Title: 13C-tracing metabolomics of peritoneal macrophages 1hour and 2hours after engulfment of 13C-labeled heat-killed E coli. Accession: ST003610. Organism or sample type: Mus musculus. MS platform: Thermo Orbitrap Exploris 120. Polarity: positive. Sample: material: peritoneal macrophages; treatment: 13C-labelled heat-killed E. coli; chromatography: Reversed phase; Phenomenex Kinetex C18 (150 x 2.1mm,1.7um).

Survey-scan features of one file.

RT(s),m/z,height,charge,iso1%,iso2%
128,455.174,9.8e4,-,-,-
128,99.014,9.0e4,-,-,-
128,171.138,7.4e4,-,-,-
128,293.172,6.1e4,-,-,-
128,456.169,5.8e4,-,-,-
128,346.331,5.4e4,-,-,-
128,373.295,4.9e4,-,-,-
128,461.327,1.1e6,2,60,-
128,483.340,9.0e5,2,58,-
128,463.805,3.9e5,2,48,-
128,473.265,2.0e5,-,-,-
128,183.174,1.1e5,-,-,-
128,703.575,6.1e4,-,-,-
128,827.492,6.0e4,-,-,-
128,627.346,5.9e4,-,-,-
128,383.259,5.8e4,-,-,-
128,177.147,4.7e4,-,-,-
128,439.314,1.2e6,2,44,-
128,398.340,3.4e5,2,56,-
128,526.293,2.9e5,1,31,-
128,860.594,2.7e5,1,33,-
128,413.288,2.4e5,-,-,-
128,183.988,5.1e4,-,-,-
129,179.107,1.4e6,1,12,-
129,816.569,4.0e5,1,41,-
129,441.792,3.6e5,2,60,-
129,419.779,3.5e5,2,63,-
129,736.477,2.2e5,1,41,-
129,714.494,1.0e5,-,-,-
129,137.133,1.0e5,-,-,-
129,330.337,7.1e4,-,-,-
129,383.168,4.8e4,-,-,-
129,417.301,7.4e5,2,50,-
129,128.118,5.8e5,-,-,-
129,126.103,5.3e5,-,-,-
129,87.092,3.6e5,-,-,-
129,153.114,3.2e5,-,-,-
129,545.286,2.9e5,-,-,-
129,112.087,2.1e5,-,-,-
129,155.129,1.9e5,-,-,-
129,501.296,1.8e5,-,-,-
129,540.307,1.7e5,1,30,-
129,151.098,1.4e5,-,-,-
129,250.119,1.4e5,-,-,-
129,99.092,1.3e5,-,-,-
129,515.275,1.3e5,-,-,-
129,256.227,1.0e5,-,-,-
129,567.318,1.0e5,-,-,-
129,499.281,9.5e4,-,-,-
129,239.149,9.3e4,-,-,-
129,422.257,6.9e4,-,-,-
129,821.524,6.9e4,-,-,-
129,382.333,6.5e4,-,-,-
129,788.672,6.4e4,-,-,-
129,278.209,5.9e4,-,-,-
129,538.387,5.0e4,-,-,-
129,322.272,9.4e5,1,19,-
129,772.542,7.0e5,1,50,12
129,395.288,2.5e5,2,33,-
129,397.765,2.2e5,2,37,-
129,517.291,1.9e5,-,-,-
129,777.497,1.4e5,-,-,-
129,773.626,1.0e5,-,-,-
129,327.201,7.6e4,-,-,-
129,788.522,5.5e4,-,-,-
129,719.579,5.4e4,-,-,-
129,177.113,4.8e4,-,-,-
130,728.516,1.2e6,1,40,9
130,502.293,6.0e5,1,30,-
130,212.201,2.9e5,-,-,-
130,733.472,1.9e5,1,43,-
130,524.275,1.4e5,-,-,-
130,659.482,1.1e5,2,63,-
130,90.008,6.6e4,-,-,-
130,684.490,1.4e6,1,38,9
130,689.445,2.7e5,1,41,-
130,764.523,2.2e5,-,-,-
130,253.264,2.1e5,1,17,-
130,209.154,9.4e4,-,-,-
130,422.324,7.9e4,-,-,-
130,76.055,6.3e4,-,-,-
130,836.618,6.2e4,-,-,-
130,327.272,6.1e4,-,-,-
130,749.531,5.3e4,-,-,-
130,645.419,3.4e5,1,33,-
130,283.175,1.0e5,-,-,-
130,71.163,7.4e4,-,-,-
130,601.393,3.6e5,1,35,-
130,478.293,8.4e4,-,-,-
130,66.271,7.2e4,-,-,-
131,552.411,1.4e6,1,28,6
131,124.087,7.6e5,-,-,-
131,99.056,3.5e5,-,-,-
131,235.133,1.2e5,-,-,-
131,460.233,1.2e5,-,-,-
131,465.189,8.8e4,-,-,-
131,191.143,7.0e4,-,-,-
131,90.008,6.4e4,-,-,-
131,381.243,5.9e4,-,-,-
131,443.207,5.9e4,-,-,-
131,257.115,5.4e4,-,-,-
131,508.385,1.3e6,1,28,5
131,557.366,3.1e5,1,36,-
131,288.253,2.5e5,-,-,-
131,183.080,1.7e5,-,-,-
131,337.235,1.7e5,-,-,-
131,279.232,6.4e4,-,-,-
131,513.340,2.3e5,1,31,-
131,228.269,1.5e5,-,-,-
131,332.280,9.6e4,-,-,-
131,731.607,7.8e4,-,-,-
131,90.008,6.8e4,-,-,-
131,180.081,4.9e4,-,-,-
131,528.309,4.8e4,-,-,-
131,464.358,9.8e5,1,24,5
131,420.332,6.1e5,1,24,-
131,307.188,4.2e5,1,22,-
131,426.358,3.9e5,1,25,-
131,376.306,3.3e5,1,22,-
131,337.105,2.5e5,1,20,-
131,469.314,2.2e5,1,26,-
131,302.233,2.1e5,-,-,-
131,381.261,1.5e5,-,-,-
131,425.288,1.5e5,1,21,-
131,297.242,1.3e5,-,-,-
131,285.206,9.3e4,-,-,-
131,530.324,9.0e4,-,-,-
131,227.201,7.2e4,-,-,-
131,368.301,6.3e4,-,-,-
131,392.288,5.9e4,-,-,-
132,637.468,1.2e5,2,93,-
132,554.288,8.8e4,-,-,-
132,657.325,7.7e4,-,-,-
132,249.182,6.2e4,-,-,-
132,191.179,4.6e4,-,-,-
132,474.249,7.8e4,-,-,-
132,256.300,7.1e4,-,-,-
132,568.340,5.7e4,-,-,-
132,281.247,1.2e5,-,-,-
132,299.258,1.2e5,-,-,-
132,231.232,5.9e4,-,-,-
132,737.579,5.7e4,-,-,-
132,253.216,5.4e4,-,-,-
132,361.233,5.0e4,-,-,-
133,370.368,2.3e5,1,20,-
133,193.122,1.6e5,-,-,-
133,813.685,8.8e5,-,-,-
133,746.607,8.4e5,-,-,-
133,332.331,7.9e5,1,25,-
133,811.669,3.5e5,1,53,-
133,772.623,1.9e5,-,-,-
133,815.697,1.7e5,-,-,-
133,244.227,7.9e4,-,-,-
133,149.060,7.9e4,-,-,-
133,494.324,6.8e4,-,-,-
133,750.624,6.0e4,-,-,-
133,286.310,5.8e4,-,-,-
133,112.519,5.2e4,-,-,-
133,840.526,4.6e4,-,-,-
133,428.373,1.3e6,-,-,-
133,530.288,3.9e5,1,27,-
133,478.322,3.5e5,1,33,-
133,201.185,1.6e5,-,-,-
133,748.615,1.1e5,-,-,-
133,239.664,9.9e4,-,-,-
133,269.211,6.0e4,-,-,-
133,408.257,5.7e4,-,-,-
133,430.380,5.5e4,-,-,-
133,199.169,5.2e4,-,-,-
133,736.577,2.6e5,-,-,-
133,99.014,7.5e4,-,-,-
133,552.270,7.2e4,-,-,-
133,697.433,6.4e4,-,-,-
133,796.582,6.1e4,-,-,-
134,486.249,1.8e5,-,-,-
134,615.455,1.7e5,2,76,-
134,675.419,9.8e4,-,-,-
134,458.217,8.1e4,-,-,-
134,420.764,7.9e4,-,-,-
134,491.204,5.6e4,-,-,-
134,186.185,5.2e4,-,-,-
134,429.377,3.3e5,-,-,-
134,789.621,1.5e5,-,-,-
134,653.406,1.3e5,2,94,-
134,633.871,5.4e4,-,-,-
134,466.293,4.6e4,-,-,-
134,631.393,2.2e5,2,67,-
134,354.285,9.8e4,-,-,-
134,452.322,7.3e4,-,-,-
134,395.277,5.7e4,-,-,-
134,83.061,1.3e6,-,-,-
134,124.087,1.2e6,1,6,-
134,113.071,7.8e5,-,-,-
134,126.103,6.9e5,-,-,-
134,128.118,6.6e5,-,-,-
134,99.056,5.6e5,-,-,-
134,87.092,5.6e5,-,-,-
134,101.071,4.9e5,-,-,-
134,153.114,4.6e5,-,-,-
134,112.087,4.3e5,-,-,-
